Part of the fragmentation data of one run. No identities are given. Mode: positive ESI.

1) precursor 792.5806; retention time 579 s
98.9780; 9
108.1062; 7
109.1011; 7
124.9890; 11
368.1670; 9
646.2875; 6
653.5472; 12
654.5408; 7
655.5663; 10
737.4660; 8
758.5729; 12
780.5576; 11
781.5425; 11
792.5835; 100

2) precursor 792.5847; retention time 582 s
104.1003; 15
146.9770; 14
179.1747; 10
184.0770; 23
263.0767; 10
387.2731; 11
465.2506; 9
626.4509; 9
651.5214; 12
654.6176; 10
780.5595; 17
781.5601; 10
782.5775; 16
792.5770; 100

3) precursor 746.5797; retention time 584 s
105.0708; 3
107.0895; 5
125.0031; 4
149.1289; 3
184.0783; 6
306.2768; 7
603.5294; 68
603.7433; 6
604.5369; 53
605.5364; 24
606.5456; 8
743.5586; 11
744.5483; 23
746.5830; 100

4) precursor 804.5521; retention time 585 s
104.0987; 8
107.0718; 8
124.9964; 44
184.0775; 23
313.2696; 9
419.2371; 13
597.4570; 10
623.4969; 9
650.4106; 8
741.4466; 9
748.4866; 16
749.4930; 12
780.5348; 14
804.5513; 100

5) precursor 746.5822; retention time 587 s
95.0847; 6
124.9981; 9
184.0668; 8
184.1331; 3
482.3257; 3
603.5320; 83
604.5400; 52
605.5441; 16
606.5345; 12
607.5180; 4
690.4871; 4
743.5754; 10
744.5598; 27
746.5844; 100

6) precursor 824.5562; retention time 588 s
314.0230; 55
397.0700; 8
495.1958; 16
504.7728; 26
626.8929; 15
642.7149; 38
644.5473; 25
706.1211; 31
764.8349; 13
765.4677; 14
782.4598; 17
810.9008; 16
821.5281; 10
824.5485; 100

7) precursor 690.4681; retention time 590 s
98.9726; 1
104.1066; 4
124.9978; 10
184.0728; 6
312.9752; 1
460.2995; 1
469.0276; 1
544.3437; 1
556.5372; 1
571.3841; 1
672.5134; 1
673.6127; 1
688.4353; 6
690.4745; 100

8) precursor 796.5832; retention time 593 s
87.0931; 47
133.9259; 36
492.3567; 45
520.4163; 40
528.3330; 46
614.5729; 46
657.5249; 42
739.4424; 40
754.3777; 60
758.5706; 74
780.5456; 60
782.5964; 49
786.6080; 57
787.5909; 100

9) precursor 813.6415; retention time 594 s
412.7187; 54
437.4460; 40
506.3605; 33
550.4121; 34
578.3829; 34
596.4879; 30
664.8149; 45
675.4833; 33
758.5518; 86
758.7338; 39
759.5552; 100
781.7921; 35
782.6306; 40
796.6846; 30

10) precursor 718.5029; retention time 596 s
104.1078; 3
105.0803; 2
124.9973; 14
184.0963; 7
185.0794; 2
443.6679; 2
465.3748; 3
570.4593; 3
575.5041; 5
575.6653; 3
576.5026; 5
715.5706; 3
716.5001; 18
718.5030; 100

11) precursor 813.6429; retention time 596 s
104.0478; 18
311.1972; 11
491.3823; 14
528.3492; 16
633.5437; 12
711.4968; 14
758.5948; 48
759.5795; 22
760.5416; 17
787.5720; 12
797.5416; 15
797.6577; 14
798.5995; 13
813.6469; 100

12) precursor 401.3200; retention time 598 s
95.0826; 14
97.0563; 16
98.9770; 13
113.0978; 11
117.0892; 12
119.1121; 11
121.0999; 12
129.0758; 15
142.1633; 13
277.2141; 53
295.2237; 100
296.2442; 12
299.2834; 16
365.3221; 34

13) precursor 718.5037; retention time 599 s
86.0895; 2
125.0049; 4
144.0836; 2
184.0694; 6
254.1361; 2
575.5139; 7
576.5103; 4
577.4959; 3
578.3845; 2
701.4374; 2
715.5495; 3
716.4821; 21
716.8457; 2
718.5054; 100

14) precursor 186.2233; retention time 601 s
58.9063; 12
116.9658; 17
130.1578; 100
131.1525; 5

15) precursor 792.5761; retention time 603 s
95.0809; 17
104.1123; 16
121.0849; 17
184.0743; 100
185.0764; 22
280.2570; 15
375.2128; 15
613.5152; 16
619.8856; 17
653.5245; 33
654.5468; 20
737.4443; 19
758.5789; 21
780.5592; 56

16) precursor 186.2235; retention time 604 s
63.2720; 3
121.4374; 4
123.0998; 9
130.1581; 100
130.2570; 13
130.6770; 5
131.7422; 2

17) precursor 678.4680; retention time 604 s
98.9789; 2
104.0236; 1
104.1000; 4
121.0619; 2
124.9968; 12
186.0892; 2
385.2704; 2
487.3124; 2
610.9790; 2
661.4465; 3
662.5110; 1
675.4955; 3
676.4534; 45
678.4701; 100

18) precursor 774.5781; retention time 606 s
104.0931; 29
109.0369; 37
124.9972; 100
292.3629; 39
385.2780; 58
392.2829; 31
416.3025; 34
465.2410; 41
478.3094; 62
547.3505; 35
591.3848; 45
731.4971; 34
753.5680; 50
758.6096; 35

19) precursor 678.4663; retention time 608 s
98.9423; 2
104.1055; 5
107.0816; 2
124.9970; 6
126.0102; 2
184.0736; 7
261.7070; 2
441.2077; 1
535.4415; 3
546.3336; 1
661.4645; 2
673.2687; 2
676.4542; 31
678.4684; 100

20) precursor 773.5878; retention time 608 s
98.9830; 7
110.1102; 7
184.0715; 6
267.2102; 7
385.2615; 21
508.2188; 8
532.3112; 7
593.4405; 6
632.5303; 9
634.5255; 12
717.4728; 6
741.4485; 7
756.4029; 6
773.5925; 100

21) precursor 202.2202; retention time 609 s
100.1091; 48
101.0220; 1
101.1184; 5
134.9625; 9
142.1561; 100
143.1564; 37
146.1529; 25
184.1982; 9

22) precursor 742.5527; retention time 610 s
95.0751; 20
184.0776; 14
306.2707; 10
482.3192; 9
599.4980; 43
600.5093; 27
601.4966; 10
602.5258; 9
603.5311; 100
604.5422; 47
605.5374; 23
706.4352; 9
740.4782; 11
742.5453; 66

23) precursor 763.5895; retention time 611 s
104.1071; 3
105.1110; 1
124.9978; 13
184.0791; 5
185.0821; 1
625.5419; 1
759.5792; 2
760.5800; 100
761.1517; 1
761.5845; 95
763.5982; 5

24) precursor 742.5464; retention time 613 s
93.0718; 5
107.0843; 5
124.9986; 17
184.0694; 8
282.2742; 11
599.4971; 59
600.5024; 33
601.5176; 12
602.5233; 8
603.5333; 100
604.5338; 61
605.5461; 13
740.5039; 14
742.5375; 71

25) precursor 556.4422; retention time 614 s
118.0690; 7
159.1211; 8
297.0851; 7
324.0436; 9
327.1864; 13
371.2250; 100
372.2479; 7
408.2904; 8
413.2735; 22
415.2782; 34
451.3669; 8
499.9974; 7
539.4208; 15
540.4026; 7

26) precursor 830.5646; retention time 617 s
91.0509; 41
125.0000; 42
184.0601; 26
283.9832; 56
354.0201; 33
441.2471; 27
557.4323; 27
649.5042; 65
649.7534; 41
650.5424; 42
654.3842; 26
772.5975; 68
815.5524; 38
830.5657; 100

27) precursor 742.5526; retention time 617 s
93.0694; 5
104.1140; 7
109.0909; 5
124.9938; 6
184.0712; 6
599.4946; 57
600.5106; 17
601.5118; 13
603.5403; 100
604.5350; 34
605.5474; 16
709.5171; 5
740.5216; 15
742.5533; 85

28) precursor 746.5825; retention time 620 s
104.1038; 4
124.9951; 4
184.0738; 12
306.2785; 3
510.3423; 3
603.5306; 40
604.5322; 25
605.5458; 19
606.5671; 4
607.5516; 4
609.5189; 3
743.5452; 4
744.5609; 13
746.5877; 100

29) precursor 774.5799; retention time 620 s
95.0446; 6
102.0451; 9
184.0817; 10
293.2982; 7
387.3117; 10
387.4344; 10
391.2526; 7
438.1333; 7
590.3727; 8
756.5839; 14
759.5372; 9
767.5987; 6
768.5941; 7
774.5836; 100

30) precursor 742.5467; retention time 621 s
124.9968; 15
138.1419; 5
184.0705; 6
306.2741; 6
599.4996; 64
600.5021; 33
600.6603; 7
601.5248; 14
602.5112; 11
603.5317; 100
604.5443; 29
605.5530; 20
681.4263; 8
740.5054; 17

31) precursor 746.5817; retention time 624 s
95.0834; 4
104.1000; 4
125.0070; 4
184.0784; 8
306.2737; 5
385.2635; 3
603.5349; 43
604.5430; 24
605.5493; 16
606.5556; 8
607.5151; 5
743.5449; 5
744.5715; 12
746.5869; 100

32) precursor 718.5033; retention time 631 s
95.0789; 1
98.9898; 2
104.1008; 3
124.9963; 7
126.9971; 1
184.0698; 7
306.2790; 1
575.5100; 11
576.4991; 12
577.4981; 2
578.4926; 2
715.5667; 1
716.4850; 22
718.5053; 100

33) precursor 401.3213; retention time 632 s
94.0692; 17
95.0457; 21
98.0620; 13
117.0650; 19
142.1610; 32
277.2141; 32
278.2272; 23
281.2000; 15
282.2012; 14
295.2231; 100
323.2448; 11
347.3058; 20
365.3060; 48
399.3997; 16

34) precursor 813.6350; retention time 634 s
109.1215; 12
124.9917; 9
184.0790; 29
423.2831; 9
505.3420; 13
506.3789; 10
534.3384; 12
626.5416; 11
634.6352; 9
714.4250; 9
758.5779; 44
759.5815; 22
800.5728; 12
813.6344; 100

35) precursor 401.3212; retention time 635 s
98.0829; 21
265.1519; 24
276.2381; 18
277.2148; 88
278.2052; 20
279.2118; 25
281.2212; 27
295.0468; 8
295.2303; 100
296.2245; 38
341.2631; 17
365.2973; 60
367.3151; 29
369.7375; 9

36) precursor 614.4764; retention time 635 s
268.0031; 5
283.1784; 6
327.2111; 4
353.3310; 5
357.0573; 13
358.0994; 5
371.2332; 13
378.3119; 6
383.3032; 5
415.2473; 100
416.2586; 30
597.4404; 11
612.1897; 9
614.4782; 26

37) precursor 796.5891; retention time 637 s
104.1043; 7
106.0988; 3
125.0012; 10
184.0821; 8
185.0762; 3
268.0059; 3
656.5909; 4
737.6974; 3
739.4699; 3
753.7785; 4
759.5645; 3
781.5775; 4
786.6144; 5
796.5932; 100

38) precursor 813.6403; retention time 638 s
87.0882; 16
124.9905; 16
126.9991; 19
184.0817; 18
664.1714; 20
674.5219; 13
678.4692; 18
691.4634; 15
757.5265; 13
758.5596; 87
759.2079; 15
759.5776; 19
797.3721; 12
813.6428; 100

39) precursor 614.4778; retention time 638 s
125.0261; 8
287.0075; 6
309.1809; 5
359.0596; 4
371.2208; 15
415.2463; 100
416.2528; 16
416.3814; 6
418.2683; 4
420.9764; 4
436.3239; 4
491.0256; 4
597.4404; 8
614.4858; 26

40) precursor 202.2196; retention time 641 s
100.0247; 2
100.1070; 82
101.1251; 6
142.0863; 2
142.1576; 100
143.1628; 15

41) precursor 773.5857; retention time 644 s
104.1034; 17
111.0684; 5
124.9894; 8
184.0737; 21
267.9892; 5
385.0799; 4
385.2692; 9
386.2616; 5
660.7574; 9
741.4812; 9
756.5247; 6
757.5640; 8
758.6049; 5
773.5876; 100

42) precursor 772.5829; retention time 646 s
104.0893; 2
124.9989; 12
184.0948; 4
354.2777; 2
385.2531; 3
387.2843; 3
424.1783; 2
630.5500; 2
631.5565; 3
709.4757; 2
731.5813; 2
756.5528; 6
757.5734; 3
772.5895; 100

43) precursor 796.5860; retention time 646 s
104.1053; 100
105.1151; 36
124.9949; 64
133.0913; 36
148.9873; 38
399.3297; 38
431.2535; 49
433.1848; 47
655.5414; 44
656.5894; 77
737.4512; 40
738.4393; 58
740.4658; 47
786.5925; 98

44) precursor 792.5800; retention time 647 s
104.0999; 100
111.1256; 28
125.0032; 61
184.0820; 45
342.3310; 23
458.8457; 27
592.5004; 27
634.9971; 23
705.7014; 20
758.5643; 26
759.3978; 21
780.5474; 48
784.5905; 33
790.1215; 21

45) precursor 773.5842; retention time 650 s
98.9805; 6
125.0065; 7
184.0747; 5
290.2692; 4
355.0915; 4
475.2143; 6
545.5181; 4
635.5342; 5
641.9846; 6
745.5790; 5
756.5586; 10
757.4088; 4
757.5588; 7
773.5790; 100

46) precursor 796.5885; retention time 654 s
98.9787; 5
124.9964; 5
184.0817; 5
555.1920; 4
655.5468; 4
656.5713; 6
737.4189; 6
738.4564; 4
780.5245; 7
783.5805; 3
784.5938; 5
786.6213; 4
787.6182; 4
796.5992; 100

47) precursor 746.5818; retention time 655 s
105.0662; 4
109.0977; 4
124.9964; 8
361.2750; 4
364.2736; 7
385.2686; 19
603.5392; 15
604.5386; 12
605.5377; 16
606.5506; 8
607.4886; 4
743.5574; 6
744.5701; 11
746.5853; 100

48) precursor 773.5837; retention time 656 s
98.9733; 5
124.9943; 14
184.0710; 13
260.9869; 3
359.0503; 5
385.2669; 12
441.2533; 7
611.4398; 3
633.5040; 4
635.5115; 6
716.5333; 4
756.5537; 10
757.5841; 4
773.5763; 100

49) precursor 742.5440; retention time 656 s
104.1053; 8
109.0949; 9
124.9905; 11
184.0725; 19
308.2867; 9
599.4973; 66
600.5049; 36
601.5108; 58
602.5248; 30
603.5283; 55
604.5175; 17
605.5632; 13
740.5009; 17
742.5460; 100

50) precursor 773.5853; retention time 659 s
91.0509; 5
104.1136; 8
125.0234; 7
184.0634; 5
355.2926; 5
386.2628; 5
390.2934; 5
398.8519; 9
633.5850; 6
635.7549; 5
727.4088; 5
731.6578; 5
756.5807; 12
773.5845; 100

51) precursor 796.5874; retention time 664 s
98.9753; 2
104.1034; 8
124.9962; 9
184.0804; 5
613.5201; 3
655.5633; 3
656.5548; 4
698.2394; 2
737.4412; 4
759.5775; 4
780.5439; 7
786.5798; 3
787.6225; 3
796.5891; 100

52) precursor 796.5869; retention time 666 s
97.0961; 3
104.1061; 5
124.9985; 10
126.0006; 2
184.0808; 7
655.5442; 3
657.5723; 3
738.4626; 2
780.5565; 2
784.5613; 3
786.5756; 5
792.8926; 3
793.7902; 2
796.5909; 100

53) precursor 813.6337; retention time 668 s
127.0029; 14
184.0714; 17
234.2286; 12
264.2492; 11
278.2611; 15
372.2830; 12
633.6398; 22
675.4971; 11
701.6603; 16
758.5624; 100
759.5638; 24
760.5436; 12
797.6425; 11
813.6389; 70

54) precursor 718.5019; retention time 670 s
86.0773; 2
104.1078; 6
124.9909; 7
184.0696; 5
575.4962; 8
576.5069; 7
577.5135; 3
693.6747; 2
711.4357; 2
715.5645; 2
715.9445; 3
716.4847; 48
716.6888; 3
718.5050; 100

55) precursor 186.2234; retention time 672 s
92.8775; 2
128.1385; 11
130.1583; 100
131.1663; 15
132.8572; 2
135.8906; 2
142.1118; 6
186.2217; 32

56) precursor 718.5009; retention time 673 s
104.1035; 4
107.0553; 3
124.9928; 4
184.0693; 11
184.1349; 3
270.7029; 3
488.9804; 2
575.5057; 10
576.5652; 2
621.4194; 3
632.4261; 2
714.5914; 2
716.4901; 48
718.5021; 100

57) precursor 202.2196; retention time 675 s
98.0909; 4
100.1071; 80
101.1047; 5
102.0769; 4
128.1552; 3
142.0145; 2
142.1600; 100
143.1663; 14
143.9389; 2
144.9248; 1
146.1533; 10
151.9654; 2
184.2239; 4

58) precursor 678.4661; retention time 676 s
104.0985; 5
124.9943; 8
184.0604; 2
185.0822; 2
512.3609; 3
586.4125; 2
598.2312; 2
642.4174; 2
644.4605; 2
661.4212; 4
675.4371; 2
676.4525; 50
676.7197; 2
678.4672; 100

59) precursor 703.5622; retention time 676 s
98.9747; 12
104.1031; 20
124.9969; 41
184.0755; 33
364.2722; 13
503.3153; 28
504.3036; 14
561.5169; 13
683.5204; 11
687.4593; 13
689.4534; 80
690.4660; 17
700.4612; 12
701.5597; 100

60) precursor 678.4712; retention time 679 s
95.0832; 3
125.0096; 5
184.0760; 6
432.0941; 3
609.8719; 3
661.4490; 6
662.4553; 5
673.3563; 3
675.4507; 4
675.9744; 3
676.4507; 72
676.6561; 5
676.8701; 3
678.4670; 100

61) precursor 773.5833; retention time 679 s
104.1072; 5
105.0686; 4
117.0655; 5
124.9947; 4
147.1287; 4
265.1555; 5
280.1224; 4
370.3162; 4
385.2669; 11
390.2685; 7
635.5403; 5
756.5825; 4
757.5700; 5
773.5839; 100

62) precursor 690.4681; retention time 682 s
86.0901; 3
104.1121; 2
124.9983; 7
125.9984; 1
184.0767; 5
285.2550; 1
503.2958; 2
550.3602; 2
651.7407; 2
658.4041; 1
675.4324; 4
675.5958; 1
688.4534; 6
690.4632; 100

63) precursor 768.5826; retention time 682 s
104.1047; 4
124.9981; 9
184.0784; 6
625.5186; 7
626.5372; 6
627.5206; 4
628.5394; 3
629.5527; 4
630.5641; 2
707.4155; 2
758.5632; 8
759.5527; 3
766.5626; 22
768.5848; 100

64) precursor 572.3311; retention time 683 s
104.0989; 15
124.9943; 30
129.0753; 11
371.2405; 29
372.2435; 16
387.2754; 13
389.2383; 15
426.2659; 9
435.3226; 10
440.0748; 8
509.3886; 11
553.3807; 10
570.4460; 21
572.3339; 100

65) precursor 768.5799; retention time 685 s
98.9809; 4
109.0967; 2
125.0004; 9
184.0750; 5
624.5062; 3
625.5121; 10
626.5071; 5
627.5203; 5
629.5609; 4
630.5452; 3
758.5718; 6
759.5585; 3
766.5634; 22
768.5831; 100

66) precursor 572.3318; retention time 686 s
122.0967; 11
124.9940; 43
126.0391; 15
184.0995; 16
371.2206; 23
372.2332; 15
390.3001; 19
480.6944; 10
513.3656; 12
553.3893; 7
553.7197; 9
570.3298; 9
570.4504; 21
572.3349; 100

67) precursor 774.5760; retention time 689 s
95.0837; 10
107.0818; 12
294.3204; 8
373.0676; 9
385.2639; 31
391.2874; 18
608.4244; 11
615.5055; 13
634.5316; 9
635.5616; 22
697.5208; 10
711.4906; 10
732.5745; 13
774.5838; 100

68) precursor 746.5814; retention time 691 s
125.0009; 5
184.0748; 8
361.2694; 14
385.2680; 5
390.2853; 5
547.3410; 4
603.5262; 9
605.5518; 5
609.5391; 5
684.4371; 4
690.4583; 4
743.5468; 8
744.5674; 15
746.5907; 100

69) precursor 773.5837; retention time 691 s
50.0554; 5
100.1062; 5
122.1116; 6
124.9964; 18
167.0498; 6
385.2777; 30
390.2731; 25
631.5641; 6
635.5790; 6
711.4785; 6
715.5341; 5
721.4227; 5
755.5930; 5
773.5906; 100

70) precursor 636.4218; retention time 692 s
124.9949; 7
283.2523; 8
361.2822; 8
397.2998; 7
480.3239; 9
617.3802; 8
619.4107; 9
621.4952; 7
633.4548; 8
633.6348; 15
633.8068; 7
634.4202; 15
634.5940; 24
636.4238; 100

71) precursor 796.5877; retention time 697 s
115.0707; 5
124.9960; 12
184.0685; 9
272.7286; 5
285.2021; 5
291.1998; 5
410.3153; 7
584.4233; 5
650.2227; 5
738.5370; 4
781.5264; 4
782.5656; 5
787.7498; 4
796.5850; 100

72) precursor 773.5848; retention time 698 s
104.1257; 7
125.0286; 7
184.0861; 10
187.0200; 9
286.0167; 7
385.2665; 8
387.2890; 6
415.4493; 7
635.5342; 12
716.5166; 7
756.5979; 8
758.5084; 8
759.5112; 8
773.5851; 100

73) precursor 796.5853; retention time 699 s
86.0975; 3
125.0090; 6
184.0791; 8
262.2372; 3
319.2070; 3
389.2669; 3
586.4155; 3
655.5740; 4
656.5503; 4
737.4459; 6
738.4376; 5
765.4747; 3
786.6031; 3
796.5948; 100

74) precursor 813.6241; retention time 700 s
124.9930; 9
395.2512; 6
493.3963; 4
572.3491; 5
578.3541; 5
580.4374; 5
644.4469; 5
711.3183; 4
711.9391; 4
758.5547; 100
759.5834; 9
778.6776; 5
781.6162; 5
795.6668; 4

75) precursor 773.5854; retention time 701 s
86.0879; 11
98.9786; 12
124.9987; 31
146.9785; 11
184.0772; 13
355.0519; 10
371.1021; 20
390.2771; 27
491.8721; 12
587.4285; 11
756.5776; 14
757.5665; 14
758.8977; 12
773.5964; 100

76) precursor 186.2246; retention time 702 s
129.1443; 12
130.1570; 100
131.1596; 13
161.0222; 1

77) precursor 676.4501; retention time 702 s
91.0540; 3
104.0979; 6
111.1111; 3
121.0614; 3
124.9995; 8
306.9807; 3
346.9256; 3
376.1008; 3
599.1710; 3
615.3070; 3
659.4077; 4
661.4301; 3
674.4420; 16
676.4491; 100

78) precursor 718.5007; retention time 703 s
104.1046; 2
108.0843; 3
124.9978; 4
184.0855; 4
426.2388; 2
503.3081; 3
575.5079; 4
622.3838; 2
673.4387; 3
699.4833; 3
701.4694; 8
703.4438; 3
716.4854; 48
718.5105; 100

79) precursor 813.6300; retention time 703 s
133.0890; 11
184.0786; 18
265.2585; 10
365.3025; 13
548.3095; 12
551.5168; 11
572.3426; 23
658.4436; 10
660.5018; 12
752.6402; 11
758.5633; 100
759.5858; 41
798.5484; 16
813.6212; 79

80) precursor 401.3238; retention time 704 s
91.0482; 19
97.0620; 23
100.1029; 22
101.1304; 24
111.1083; 19
139.1061; 20
142.1514; 59
161.1418; 22
277.2203; 100
278.2123; 39
295.2163; 20
347.2826; 19
347.4007; 24
365.3493; 19

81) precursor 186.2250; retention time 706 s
128.1375; 14
129.1374; 13
130.1591; 100
131.0698; 2

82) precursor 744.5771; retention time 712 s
124.9966; 13
184.0705; 9
313.3047; 5
357.3303; 8
445.3625; 5
503.3066; 11
603.5220; 8
647.4082; 6
683.4989; 4
726.4730; 5
727.5330; 22
728.5389; 12
742.5297; 16
744.5803; 100

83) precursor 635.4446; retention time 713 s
101.0610; 47
117.0896; 87
125.0013; 75
283.2554; 65
308.2934; 48
377.2542; 75
395.2721; 68
453.3153; 100
586.4347; 49
617.3916; 62
619.4284; 81
620.4156; 72
632.5811; 60
633.4639; 45

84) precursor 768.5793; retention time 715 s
86.0923; 4
124.9913; 6
127.0002; 4
184.0667; 8
185.0730; 6
394.3395; 4
467.3809; 6
625.5042; 16
629.5330; 7
752.6526; 7
758.5721; 9
760.5934; 5
766.5514; 21
768.5895; 100

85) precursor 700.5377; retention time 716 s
124.9918; 10
184.0637; 9
283.1811; 9
319.2119; 9
371.1059; 27
431.0778; 9
445.1159; 21
503.2972; 22
639.3836; 11
683.5308; 48
684.5300; 17
686.4753; 14
698.4333; 16
700.5449; 100

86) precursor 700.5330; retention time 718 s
115.0736; 41
125.0007; 20
291.2112; 25
300.0677; 32
331.2616; 20
360.0196; 22
371.0872; 31
372.1090; 37
503.3128; 47
644.4557; 43
683.5148; 100
684.5033; 31
687.4291; 27
698.4492; 29

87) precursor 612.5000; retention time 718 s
303.0406; 19
313.3080; 44
355.0692; 51
356.0644; 23
357.0612; 28
371.2243; 21
415.2496; 73
489.0420; 14
551.4368; 12
595.4833; 100
596.4733; 22
597.4904; 16
610.1766; 15
612.4993; 42

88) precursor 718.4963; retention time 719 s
95.0827; 3
104.1068; 6
124.9970; 6
184.0817; 5
423.3051; 4
446.3248; 3
502.9925; 3
503.2933; 4
515.9952; 3
673.4474; 3
701.4586; 7
702.4724; 3
716.4867; 50
718.4964; 100

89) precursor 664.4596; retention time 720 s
115.0713; 52
284.6996; 48
395.2607; 39
528.3577; 49
537.3387; 91
550.3588; 36
593.3885; 37
621.4452; 40
647.4217; 82
648.4443; 35
649.4243; 100
650.4455; 35
662.4554; 41
664.4521; 38

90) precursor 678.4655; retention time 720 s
124.9969; 25
184.0726; 6
276.1895; 4
313.7277; 5
439.1940; 5
495.2709; 9
608.3912; 5
659.4163; 5
661.4362; 10
662.4284; 8
663.4520; 23
664.4557; 7
676.4556; 48
678.4625; 100

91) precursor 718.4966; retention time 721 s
101.0083; 4
104.1111; 4
279.1729; 4
325.1388; 3
367.3130; 4
503.2975; 5
619.4116; 5
619.5901; 4
700.4978; 4
701.4649; 7
702.4729; 4
703.4877; 6
716.4882; 41
718.4960; 100

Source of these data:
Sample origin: Homo sapiens
MS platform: micrOTOF-Q II
Study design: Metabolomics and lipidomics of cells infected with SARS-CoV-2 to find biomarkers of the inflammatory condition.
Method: HPLC-MS, micrOTOF-Q II
Dataset: Study on the metabolomics and lipidomics approach of cells infected by SARS-CoV-2 virus (Brazil)
Repository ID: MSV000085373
